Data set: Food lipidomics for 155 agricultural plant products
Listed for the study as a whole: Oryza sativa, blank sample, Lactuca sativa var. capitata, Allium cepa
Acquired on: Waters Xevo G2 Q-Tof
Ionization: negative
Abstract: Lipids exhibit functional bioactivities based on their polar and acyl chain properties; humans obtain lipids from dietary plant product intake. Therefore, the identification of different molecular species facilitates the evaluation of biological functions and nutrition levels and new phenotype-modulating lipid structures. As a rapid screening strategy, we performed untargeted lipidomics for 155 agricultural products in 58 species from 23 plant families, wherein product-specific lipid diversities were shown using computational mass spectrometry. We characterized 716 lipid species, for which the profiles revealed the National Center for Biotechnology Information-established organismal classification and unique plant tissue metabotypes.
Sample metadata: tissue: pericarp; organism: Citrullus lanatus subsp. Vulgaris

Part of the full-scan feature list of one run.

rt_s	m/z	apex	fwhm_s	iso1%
545	107.025	3.3e2	1	-
545	134.035	3.1e2	2	-
545	221.840	2.3e2	3	-
545	672.468	1.8e2	5	-
545	127.049	2.2e2	2	-
546	322.721	2.5e2	3	-
546	695.465	2.1e2	1	-
546	320.717	5.0e2	3	-
546	255.825	1.7e2	3	-
547	322.717	2.2e2	2	-
547	670.452	2.0e2	2	-
547	164.894	1.8e2	3	-
547	142.887	3.3e2	3	-
547	123.055	1.9e2	5	-
547	144.883	4.7e2	3	-
547	219.849	3.8e2	3	-
547	110.046	2.0e2	2	-
547	106.043	1.9e2	2	-
548	257.822	3.0e2	2	-
548	124.051	2.0e2	2	-
549	695.461	3.0e2	1	-
549	159.978	1.7e2	3	-
549	136.055	2.7e2	2	-
549	137.011	2.2e2	2	-
549	112.998	1.8e2	3	-
550	243.902	3.4e2	5	-
550	319.223	2.9e2	2	-
550	148.051	2.4e2	4	-
550	485.284	1.7e2	3	-
550	182.834	2.1e2	2	-
551	159.982	1.8e2	2	-
551	146.965	6.2e2	2	-
551	106.041	2.6e2	3	-
551	693.444	1.9e2	4	-
551	134.038	1.8e2	2	-
552	136.049	4.2e2	1	-
552	142.881	2.8e2	4	-
552	322.712	2.6e2	2	-
553	150.064	1.8e2	6	-
553	320.713	3.0e2	2	-
553	146.962	2.6e2	2	-
553	485.282	2.3e2	4	-
553	182.835	2.3e2	2	-
554	257.819	2.1e2	4	-
554	134.032	2.5e2	1	-
554	181.933	2.3e2	1	-
554	693.443	1.8e2	2	-
554	671.468	5.7e2	3	21
554	187.940	2.3e2	4	-
555	696.467	1.8e2	1	-
555	148.049	2.0e2	5	-
555	146.968	3.7e2	3	-
555	142.883	2.7e2	4	-
555	195.810	4.9e2	5	-
556	299.203	6.1e2	4	-
556	124.053	2.6e2	1	-
556	101.933	3.0e2	2	-
556	199.808	5.6e2	2	-
556	669.450	5.3e2	5	-
556	219.845	4.7e2	5	-
557	320.719	3.7e2	3	-
557	181.934	1.8e2	5	-
557	182.836	3.3e2	2	-
557	107.027	2.9e2	1	-
558	974.814	5.9e2	3	-
558	221.842	3.5e2	2	-
558	123.056	2.4e2	2	-
558	124.050	1.7e2	3	-
558	975.803	3.7e2	3	-
558	148.052	1.8e2	4	-
558	319.228	3.6e2	2	-
558	157.053	1.9e2	3	-
559	975.817	4.0e2	4	-
559	107.023	3.3e2	3	-
559	255.820	1.8e2	3	-
559	324.717	1.8e2	3	-
559	320.724	2.6e2	2	-
559	976.803	1.8e2	2	-
560	185.909	3.3e2	3	-
560	162.841	2.5e2	1	-
560	119.946	2.3e2	2	-
560	255.825	4.2e2	4	-
560	142.883	3.4e2	2	-
560	299.199	5.8e2	1	-
560	322.715	4.7e2	2	-
560	243.898	4.2e2	4	-
560	695.459	3.8e2	4	-
560	121.041	3.0e2	2	-
560	299.868	1.9e2	2	-
560	226.896	1.9e2	1	-
561	937.524	2.0e2	4	-
561	670.445	2.4e2	3	-
562	182.856	1.7e2	4	-
562	107.024	2.2e2	3	-
562	231.933	2.4e2	2	-
562	136.055	2.1e2	3	-
563	199.806	3.6e2	8	-
563	106.039	3.4e2	3	-
563	139.004	2.2e2	3	-
563	697.480	2.7e2	5	-
564	221.842	3.3e2	3	-
564	318.715	1.7e2	2	-
564	695.459	3.3e2	5	-
564	110.036	1.8e2	3	-
564	195.810	5.1e2	14	-
564	320.714	3.5e2	3	-
565	299.196	5.6e2	4	-
565	134.039	2.5e2	1	-
565	138.023	1.7e2	3	-
565	144.881	4.6e2	5	-
565	322.710	2.8e2	2	-
566	137.036	1.7e2	2	-
566	693.457	3.8e2	1	-
566	136.053	2.4e2	2	-
566	107.027	1.7e2	3	-
566	158.973	6.1e2	2	-
566	124.049	1.9e2	2	-
566	162.896	1.6e2	6	-
566	182.837	3.2e2	2	-
566	106.043	3.1e2	2	-
567	199.801	2.3e2	1	-
567	324.710	2.0e2	5	-
567	255.824	2.0e2	2	-
568	695.474	2.8e2	2	-
568	322.715	4.5e2	5	-
568	148.051	2.8e2	3	-
568	159.970	1.7e2	3	-
569	430.629	2.1e2	4	-
570	299.197	4.9e2	2	-
570	123.058	2.4e2	5	-
570	670.451	1.9e2	3	-
570	119.946	1.8e2	3	-
570	199.806	3.7e2	3	-
570	243.901	2.8e2	5	-
571	219.849	3.2e2	3	-
571	257.820	3.0e2	4	-
571	146.965	6.0e2	3	-
571	100.932	5.9e2	2	-
571	732.450	1.8e2	2	-
572	134.036	2.8e2	2	-
572	671.467	3.1e2	2	-
572	157.931	4.4e2	2	-
572	695.463	2.1e2	6	-
572	221.845	1.8e2	3	-
572	138.017	2.6e2	2	-
573	322.722	4.1e2	2	-
573	937.538	2.4e2	2	-
573	187.943	2.2e2	3	-
573	121.041	1.8e2	2	-
573	197.810	5.8e2	6	-
573	142.881	3.5e2	2	-
573	324.712	2.2e2	2	-
574	160.840	2.5e2	1	-
574	669.451	3.7e2	4	-
574	144.882	3.5e2	5	-
574	119.947	1.8e2	1	-
574	299.205	6.1e2	2	26
574	130.041	2.1e2	3	-
574	693.443	1.7e2	3	-
575	219.846	4.3e2	5	-
575	124.053	2.7e2	2	-
575	197.808	6.2e2	2	-
575	938.528	1.9e2	2	-
576	189.858	2.8e2	2	-
576	182.836	1.9e2	2	-
576	106.041	2.6e2	2	-
576	255.826	2.1e2	2	-
577	221.841	4.5e2	2	-
577	144.881	3.4e2	6	-
577	951.506	2.0e2	2	-
578	324.709	2.1e2	3	-
578	106.038	3.7e2	1	-
578	255.823	2.1e2	3	-
579	139.005	1.8e2	2	-
579	162.838	1.8e2	3	-
579	195.812	3.2e2	3	-
579	134.039	2.5e2	1	-
579	136.050	2.0e2	1	-
579	219.849	4.0e2	2	-
580	243.901	3.0e2	2	-
580	123.056	1.8e2	3	-
580	319.225	1.7e2	2	-
580	122.036	1.9e2	2	-
581	669.448	2.6e2	2	-
581	110.038	2.1e2	2	-
581	137.007	2.1e2	3	-
581	221.848	2.9e2	2	-
581	694.454	1.7e2	3	-
582	219.845	3.2e2	1	-
582	221.842	2.5e2	1	-
582	299.198	5.4e2	2	-
582	136.051	2.7e2	2	-
582	231.934	1.9e2	3	-
582	134.038	2.4e2	3	-
582	324.714	2.1e2	2	-
583	195.814	3.9e2	5	-
583	125.037	2.1e2	3	-
583	1002.838	2.5e2	3	-
583	299.202	5.9e2	2	-
583	142.878	3.1e2	2	-
